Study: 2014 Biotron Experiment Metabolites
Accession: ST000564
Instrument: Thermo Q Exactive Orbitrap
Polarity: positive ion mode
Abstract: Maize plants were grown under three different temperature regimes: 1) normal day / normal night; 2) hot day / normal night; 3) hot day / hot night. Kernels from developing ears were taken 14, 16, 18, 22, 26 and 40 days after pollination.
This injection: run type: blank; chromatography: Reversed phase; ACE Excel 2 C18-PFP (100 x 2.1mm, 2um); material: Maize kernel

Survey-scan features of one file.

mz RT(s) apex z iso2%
99.0798 635 1.3e5 - -
105.0449 635 1.1e5 - -
171.1491 635 1.1e5 - -
174.0898 635 1.0e5 - -
95.0251 635 9.3e4 - -
97.0403 635 7.7e4 - -
118.0527 635 7.2e4 - -
126.0791 635 6.8e4 - -
127.0140 635 6.2e4 - -
99.0558 635 6.1e4 - -
95.0502 635 1.4e5 - -
111.0561 635 1.3e5 - -
153.0893 635 7.2e4 - -
86.0376 635 5.8e4 - -
127.0393 635 5.3e4 - -
83.0613 637 2.8e5 - -
71.0375 637 9.1e4 - -
107.0607 640 9.9e5 - -
132.0563 640 9.8e5 - -
133.0642 640 7.1e5 - -
176.1050 640 6.8e5 - -
95.0609 640 3.7e5 1 6
108.0695 640 2.9e5 - -
86.0246 640 1.5e5 - -
100.0396 640 1.4e5 - -
106.0529 640 1.1e5 - -
105.0448 640 1.0e5 - -
202.1081 640 9.9e4 - -
95.0502 640 9.3e4 - -
171.1490 640 9.1e4 - -
104.0374 640 7.7e4 - -
119.0611 640 7.5e4 - -
174.0900 640 6.4e4 - -
99.0559 640 5.6e4 - -
80.0379 641 1.6e6 - -
92.0379 641 1.4e6 - -
91.0296 641 1.0e6 - -
140.0586 641 4.6e5 1 -
83.0612 641 3.9e5 1 -
147.0789 641 3.6e5 1 -
112.0640 641 2.8e5 - -
110.0481 641 2.6e5 - -
108.0570 641 2.2e5 - -
83.0504 641 1.8e5 - -
71.0373 641 1.2e5 - -
99.0798 641 1.2e5 - -
126.0662 641 1.1e5 - -
111.0560 641 9.9e4 - -
212.1177 641 9.3e4 - -
95.0250 641 6.0e4 - -
163.0992 645 7.6e4 - -
107.0608 645 9.1e5 - -
176.1052 645 6.3e5 1 -
83.0504 645 1.7e5 - -
126.0662 645 1.1e5 - -
202.1083 645 9.8e4 - -
104.0374 645 8.9e4 - -
105.0450 645 8.7e4 - -
126.0789 645 6.6e4 - -
99.0559 645 6.3e4 - -
118.0527 645 6.1e4 - -
80.0379 646 1.6e6 - -
92.0380 646 1.3e6 - -
132.0565 646 1.1e6 - -
91.0296 646 1.1e6 - -
133.0643 646 8.1e5 - -
140.0585 646 4.4e5 1 -
95.0610 646 3.7e5 - -
147.0790 646 3.4e5 1 -
108.0694 646 3.4e5 - -
83.0613 646 3.0e5 - -
110.0482 646 2.9e5 - -
112.0640 646 2.7e5 - -
108.0571 646 1.9e5 - -
86.0246 646 1.5e5 - -
100.0396 646 1.3e5 - -
106.0530 646 1.3e5 - -
99.0798 646 1.2e5 - -
71.0374 646 1.0e5 - -
95.0500 646 1.0e5 - -
111.0561 646 9.8e4 - -
174.0902 646 9.8e4 - -
137.0952 646 7.9e4 - -
212.1177 646 7.6e4 - -
171.1492 646 7.6e4 - -
119.0614 646 6.7e4 - -
95.0251 646 6.5e4 - -
179.0930 646 5.9e4 - -
153.0900 646 5.7e4 - -
97.0403 646 5.7e4 - -
110.0719 646 5.3e4 - -
83.0612 649 1.5e5 - -
108.0570 649 8.5e4 - -
135.0619 649 8.4e4 - -
82.0453 649 7.7e4 - -
94.0433 649 5.6e4 - -
163.0992 651 9.3e4 - -
105.0450 652 6.8e4 - -
80.0379 652 1.6e6 - -
92.0378 652 1.3e6 - -
